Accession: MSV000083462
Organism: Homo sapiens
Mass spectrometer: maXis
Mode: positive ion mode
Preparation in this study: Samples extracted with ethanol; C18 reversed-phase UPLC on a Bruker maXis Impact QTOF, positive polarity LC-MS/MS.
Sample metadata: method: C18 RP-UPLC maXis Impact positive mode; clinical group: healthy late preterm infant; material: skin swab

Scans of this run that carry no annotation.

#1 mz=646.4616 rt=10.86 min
data <- data.frame(Mz = c(117.092, 175.137, 337.108, 380.249, 409.270, 438.290, 447.298, 525.351, 563.385, 621.420),
  rel = c(64, 44, 49, 62, 55, 68, 100, 42, 51, 58))

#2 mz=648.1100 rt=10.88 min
data <- data.frame(Mz = c(337.107, 389.252, 409.272, 438.290, 447.296, 467.310, 505.340, 563.382, 621.421, 648.110),
  rel = c(4, 3, 3, 3, 3, 2, 2, 3, 3, 100))

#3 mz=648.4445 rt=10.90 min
data <- data.frame(Mz = c(337.108, 380.251, 389.257, 409.268, 438.289, 447.294, 467.310, 563.384, 621.419, 648.444),
  rel = c(5, 2, 2, 2, 2, 3, 2, 2, 2, 100))

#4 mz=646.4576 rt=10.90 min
data <- data.frame(Mz = c(117.090, 389.252, 409.271, 438.293, 438.792, 447.297, 496.334, 505.337, 563.384, 621.423),
  rel = c(49, 52, 61, 68, 47, 80, 54, 100, 56, 43))

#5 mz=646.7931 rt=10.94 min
data <- data.frame(Mz = c(174.074, 232.114, 337.106, 389.254, 409.272, 438.290, 447.297, 505.337, 563.385, 621.425),
  rel = c(58, 59, 82, 80, 100, 67, 99, 65, 68, 100))

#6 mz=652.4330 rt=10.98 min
data <- data.frame(Mz = c(247.050, 337.109, 338.108, 505.339, 621.426, 648.449, 648.780, 649.114, 649.444, 649.782),
  rel = c(4, 42, 10, 6, 4, 10, 83, 100, 41, 9))

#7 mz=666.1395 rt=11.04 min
data <- data.frame(Mz = c(157.123, 186.126, 351.224, 380.750, 389.250, 409.257, 447.292, 525.359, 563.383, 621.426),
  rel = c(55, 55, 48, 67, 45, 60, 65, 46, 65, 100))

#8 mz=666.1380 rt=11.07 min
data <- data.frame(Mz = c(186.125, 380.245, 429.282, 438.292, 438.792, 447.290, 467.317, 496.335, 496.840, 505.351),
  rel = c(64, 65, 80, 89, 72, 82, 87, 100, 73, 68))

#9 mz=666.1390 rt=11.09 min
data <- data.frame(Mz = c(351.232, 389.252, 409.272, 438.284, 447.294, 467.313, 496.337, 505.343, 563.382, 621.417),
  rel = c(51, 59, 67, 96, 100, 59, 80, 52, 61, 59))

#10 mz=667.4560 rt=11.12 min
data <- data.frame(Mz = c(380.248, 389.253, 409.268, 438.291, 447.292, 467.311, 505.342, 563.378, 621.425, 667.456),
  rel = c(3, 3, 3, 4, 3, 4, 4, 2, 3, 100))

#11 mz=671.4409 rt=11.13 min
data <- data.frame(Mz = c(667.457, 667.793, 668.126, 668.221, 668.347, 668.461, 668.792, 669.133, 669.439, 669.937),
  rel = c(7, 100, 99, 2, 2, 65, 26, 10, 4, 4))

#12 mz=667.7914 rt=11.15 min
data <- data.frame(Mz = c(389.254, 409.270, 438.293, 447.298, 467.815, 496.332, 505.339, 563.383, 621.420, 667.791),
  rel = c(3, 3, 4, 3, 2, 3, 2, 2, 2, 100))

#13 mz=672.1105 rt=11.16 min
data <- data.frame(Mz = c(481.235, 563.380, 667.787, 668.126, 668.460, 668.797, 669.130, 669.425, 669.471, 669.935),
  rel = c(6, 8, 9, 18, 100, 87, 26, 9, 8, 11))

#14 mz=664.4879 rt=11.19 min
data <- data.frame(Mz = c(117.091, 380.247, 389.254, 409.270, 438.291, 447.294, 467.312, 505.336, 563.379, 621.426),
  rel = c(72, 71, 80, 100, 87, 80, 87, 86, 81, 86))

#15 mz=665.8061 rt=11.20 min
data <- data.frame(Mz = c(380.248, 389.255, 409.273, 438.292, 447.295, 467.311, 496.330, 505.337, 563.382, 621.429),
  rel = c(85, 80, 100, 90, 99, 92, 78, 89, 74, 63))

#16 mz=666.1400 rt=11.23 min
data <- data.frame(Mz = c(380.252, 389.255, 409.273, 438.293, 447.295, 467.308, 496.330, 505.338, 563.383, 621.424),
  rel = c(79, 74, 82, 89, 100, 53, 73, 80, 54, 66))

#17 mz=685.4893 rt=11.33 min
data <- data.frame(Mz = c(117.090, 389.251, 409.272, 438.286, 447.294, 496.333, 505.332, 563.372, 621.418, 679.461),
  rel = c(77, 61, 75, 100, 83, 62, 68, 74, 68, 77))

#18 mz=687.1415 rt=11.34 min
data <- data.frame(Mz = c(117.092, 186.124, 389.253, 409.266, 438.291, 467.308, 563.379, 621.417, 679.460, 687.140),
  rel = c(3, 3, 3, 3, 4, 3, 3, 4, 4, 100))

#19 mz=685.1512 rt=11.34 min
data <- data.frame(Mz = c(117.092, 157.107, 380.247, 389.254, 409.273, 438.293, 447.290, 496.332, 505.342, 525.345),
  rel = c(68, 63, 62, 59, 100, 88, 64, 85, 80, 67))

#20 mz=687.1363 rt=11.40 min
data <- data.frame(Mz = c(380.249, 389.254, 409.266, 438.287, 447.295, 467.310, 505.335, 621.425, 679.470, 687.138),
  rel = c(3, 2, 4, 3, 3, 3, 3, 2, 3, 100))

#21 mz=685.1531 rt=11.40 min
data <- data.frame(Mz = c(380.252, 389.253, 409.269, 438.293, 447.298, 467.313, 496.334, 505.335, 621.420, 679.466),
  rel = c(48, 48, 59, 100, 50, 53, 48, 50, 40, 49))

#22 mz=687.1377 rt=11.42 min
data <- data.frame(Mz = c(380.247, 409.268, 438.292, 447.298, 467.311, 496.334, 563.380, 621.426, 679.465, 687.138),
  rel = c(3, 3, 3, 3, 3, 3, 3, 3, 4, 100))

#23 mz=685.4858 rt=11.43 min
data <- data.frame(Mz = c(175.134, 380.248, 389.254, 409.276, 438.290, 447.293, 467.310, 505.336, 563.384, 679.467),
  rel = c(58, 59, 69, 60, 100, 85, 70, 71, 68, 88))

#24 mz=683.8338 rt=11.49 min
data <- data.frame(Mz = c(389.253, 409.268, 438.292, 447.297, 467.309, 467.812, 505.339, 563.381, 621.425, 679.466),
  rel = c(72, 79, 87, 95, 88, 55, 100, 65, 51, 79))

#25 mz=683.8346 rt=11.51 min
data <- data.frame(Mz = c(380.249, 389.253, 409.269, 438.291, 447.297, 467.310, 496.336, 496.834, 505.338, 679.465),
  rel = c(65, 67, 83, 97, 100, 76, 82, 59, 79, 73))

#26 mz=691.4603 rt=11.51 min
data <- data.frame(Mz = c(174.076, 209.037, 563.379, 621.420, 679.466, 687.472, 687.808, 688.142, 688.475, 688.812),
  rel = c(5, 5, 5, 5, 5, 22, 100, 65, 35, 12))

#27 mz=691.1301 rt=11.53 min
data <- data.frame(Mz = c(261.139, 679.454, 686.803, 687.135, 687.298, 687.473, 687.807, 688.143, 688.474, 688.815),
  rel = c(2, 2, 2, 12, 1, 100, 91, 34, 12, 3))

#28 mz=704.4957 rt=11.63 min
data <- data.frame(Mz = c(351.230, 365.139, 438.288, 447.295, 467.311, 496.330, 505.344, 525.353, 563.378, 679.464),
  rel = c(32, 100, 42, 46, 43, 32, 35, 60, 21, 32))

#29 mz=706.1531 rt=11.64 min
data <- data.frame(Mz = c(351.228, 365.138, 366.143, 389.255, 438.290, 447.294, 467.311, 525.356, 563.379, 706.152),
  rel = c(3, 14, 3, 5, 5, 5, 4, 3, 4, 100))

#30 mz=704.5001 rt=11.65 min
data <- data.frame(Mz = c(186.126, 365.137, 389.254, 409.276, 438.285, 447.297, 467.314, 505.335, 525.355, 583.397),
  rel = c(28, 100, 32, 29, 55, 37, 60, 30, 34, 29))

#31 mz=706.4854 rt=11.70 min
data <- data.frame(Mz = c(365.139, 380.247, 409.269, 438.287, 438.789, 447.297, 467.311, 496.331, 525.350, 706.485),
  rel = c(6, 3, 4, 3, 3, 3, 3, 3, 3, 100))

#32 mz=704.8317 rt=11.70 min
data <- data.frame(Mz = c(365.138, 389.253, 409.269, 438.290, 447.296, 467.312, 496.332, 525.348, 621.421, 679.461),
  rel = c(100, 59, 58, 68, 53, 75, 53, 46, 51, 60))

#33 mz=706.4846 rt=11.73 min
data <- data.frame(Mz = c(365.138, 380.247, 389.255, 438.292, 447.298, 467.311, 496.333, 563.380, 679.468, 706.485),
  rel = c(4, 3, 3, 4, 3, 4, 3, 3, 3, 100))

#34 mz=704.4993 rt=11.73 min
data <- data.frame(Mz = c(365.137, 409.269, 438.290, 447.294, 467.308, 496.333, 496.834, 525.349, 621.419, 679.465),
  rel = c(48, 80, 77, 67, 100, 65, 54, 50, 61, 65))

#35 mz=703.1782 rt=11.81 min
data <- data.frame(Mz = c(380.249, 409.268, 438.289, 447.296, 467.312, 467.815, 496.332, 505.337, 525.353, 679.452),
  rel = c(55, 83, 84, 74, 100, 54, 67, 55, 55, 55))

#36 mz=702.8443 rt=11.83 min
data <- data.frame(Mz = c(175.133, 389.251, 409.270, 438.289, 438.794, 447.293, 467.312, 496.329, 505.337, 621.422),
  rel = c(60, 60, 100, 97, 60, 87, 76, 65, 65, 59))

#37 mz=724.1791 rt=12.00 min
data <- data.frame(Mz = c(117.091, 244.165, 313.196, 389.255, 409.265, 438.291, 467.311, 505.339, 554.375, 621.420),
  rel = c(45, 36, 29, 28, 35, 34, 100, 41, 31, 48))

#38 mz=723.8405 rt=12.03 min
data <- data.frame(Mz = c(380.238, 389.251, 409.272, 438.288, 447.292, 467.309, 467.815, 496.331, 525.352, 554.374),
  rel = c(52, 50, 100, 81, 75, 56, 74, 65, 67, 70))

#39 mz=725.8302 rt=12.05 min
data <- data.frame(Mz = c(186.126, 409.767, 438.289, 447.287, 467.309, 505.336, 525.362, 554.368, 679.460, 725.832),
  rel = c(3, 3, 4, 2, 3, 2, 3, 2, 3, 100))

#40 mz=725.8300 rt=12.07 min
data <- data.frame(Mz = c(190.903, 409.266, 409.775, 438.300, 447.298, 467.304, 467.813, 496.330, 505.331, 725.832),
  rel = c(3, 2, 3, 2, 3, 3, 3, 4, 3, 100))

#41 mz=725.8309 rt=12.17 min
data <- data.frame(Mz = c(158.965, 226.950, 320.863, 409.269, 438.285, 447.292, 467.310, 496.331, 724.238, 725.830),
  rel = c(3, 3, 3, 3, 3, 3, 3, 3, 2, 100))

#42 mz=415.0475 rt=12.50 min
data <- data.frame(Mz = c(105.034, 149.060, 150.062, 150.981, 168.994, 195.011, 212.984, 220.990, 239.001, 283.024),
  rel = c(24, 100, 10, 10, 5, 10, 12, 6, 22, 22))

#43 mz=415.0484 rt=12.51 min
data <- data.frame(Mz = c(105.034, 149.060, 150.062, 150.984, 168.996, 195.013, 212.982, 239.003, 265.017, 283.026),
  rel = c(24, 100, 9, 9, 4, 9, 13, 18, 5, 18))
